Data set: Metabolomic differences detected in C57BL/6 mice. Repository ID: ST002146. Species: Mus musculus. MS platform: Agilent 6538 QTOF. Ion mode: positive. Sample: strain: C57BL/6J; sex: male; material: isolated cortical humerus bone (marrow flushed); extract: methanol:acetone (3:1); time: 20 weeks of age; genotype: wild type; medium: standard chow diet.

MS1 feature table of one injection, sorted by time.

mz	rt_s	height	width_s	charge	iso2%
437.183	10	2.6e3	5	-	-
310.303	10	1.3e3	43	-	-
170.959	10	1.2e3	34	-	-
634.865	11	5.3e3	39	-	-
243.936	11	3.4e3	39	-	-
161.013	11	2.9e3	7	-	-
106.955	11	1.7e3	32	-	-
242.922	11	1.5e3	29	-	-
333.144	11	1.4e3	13	-	-
174.010	11	1.4e3	41	-	-
296.289	11	1.3e3	40	-	-
551.346	11	1.2e3	6	-	-
298.965	13	4.2e3	42	-	-
167.152	13	3.1e3	41	-	-
107.070	13	2.8e3	40	-	-
135.102	13	2.7e3	42	-	-
291.116	13	2.2e3	7	-	-
610.910	13	1.3e3	20	-	-
268.257	13	1.3e3	20	-	-
111.088	14	3.8e3	42	-	-
104.104	14	1.9e3	41	-	-
315.187	14	1.8e3	42	-	-
974.800	14	1.5e3	36	-	-
171.182	14	1.3e3	40	-	-
369.258	14	1.3e3	14	-	-
341.260	14	1.3e3	17	-	-
131.959	15	4.4e3	28	-	-
702.859	15	4.0e3	36	-	-
106.062	15	3.1e3	34	-	-
298.022	15	2.7e3	39	-	-
227.950	15	2.1e3	26	-	-
203.061	15	1.8e3	16	-	-
379.913	15	1.2e3	22	-	-
259.108	15	1.2e3	11	-	-
163.130	15	1.2e3	11	-	-
139.121	17	4.2e3	40	-	-
245.095	17	2.6e3	31	-	-
163.125	17	2.4e3	23	-	-
141.134	17	2.0e3	34	-	-
215.119	17	1.8e3	20	-	-
254.244	17	1.5e3	26	-	-
277.095	17	1.5e3	16	-	-
317.116	17	1.4e3	40	-	-
109.081	17	1.3e3	16	-	-
499.046	17	1.3e3	12	-	-
542.919	17	1.2e3	30	-	-
455.114	17	1.2e3	10	-	-
566.880	18	6.4e3	34	1	-
270.975	18	4.6e3	37	-	-
231.058	18	3.8e3	28	-	-
431.060	18	2.0e3	40	-	-
198.993	18	1.5e3	39	-	-
296.990	18	1.3e3	37	-	-
267.113	18	1.2e3	13	-	-
134.093	19	6.1e3	42	-	-
175.030	19	4.9e3	40	-	-
216.918	19	2.4e3	31	-	-
213.007	19	2.3e3	40	-	-
152.115	19	2.0e3	20	-	-
279.090	19	1.2e3	27	-	-
162.996	21	7.9e3	10	-	-
498.891	21	6.5e3	38	-	-
268.958	21	3.5e3	39	-	-
651.855	21	2.1e3	21	-	-
191.024	21	1.7e3	41	-	-
447.894	21	1.6e3	30	-	-
474.934	21	1.2e3	27	-	-
107.965	22	4.5e3	39	-	-
269.985	22	1.8e3	18	-	-
189.010	22	1.8e3	18	-	-
126.969	22	1.7e3	23	-	-
320.949	22	1.4e3	18	-	-
353.047	22	1.3e3	16	-	-
121.086	24	6.0e3	42	-	-
151.126	24	3.3e3	42	-	-
120.078	24	1.7e3	24	-	-
515.882	24	1.5e3	38	-	-
177.010	24	1.3e3	41	-	-
160.031	25	3.2e3	39	-	-
204.058	25	2.6e3	37	-	-
113.105	25	1.9e3	20	-	-
323.039	25	1.7e3	28	-	-
282.277	25	1.2e3	26	-	-
263.081	25	1.2e3	41	-	-
362.917	26	8.0e3	14	-	-
906.814	26	2.5e3	34	-	-
204.053	26	2.0e3	14	-	-
719.843	26	1.2e3	33	-	-
176.062	28	6.8e3	39	-	-
319.145	28	3.2e3	41	-	-
188.026	28	3.2e3	40	-	-
289.119	28	2.5e3	41	-	-
128.140	28	2.3e3	27	-	-
366.956	28	1.7e3	37	-	-
486.371	28	1.3e3	20	-	-
147.087	28	1.3e3	25	-	-
118.968	28	1.2e3	33	-	-
219.054	28	1.2e3	40	-	-
166.133	28	1.2e3	8	-	-
132.984	29	7.7e3	40	-	-
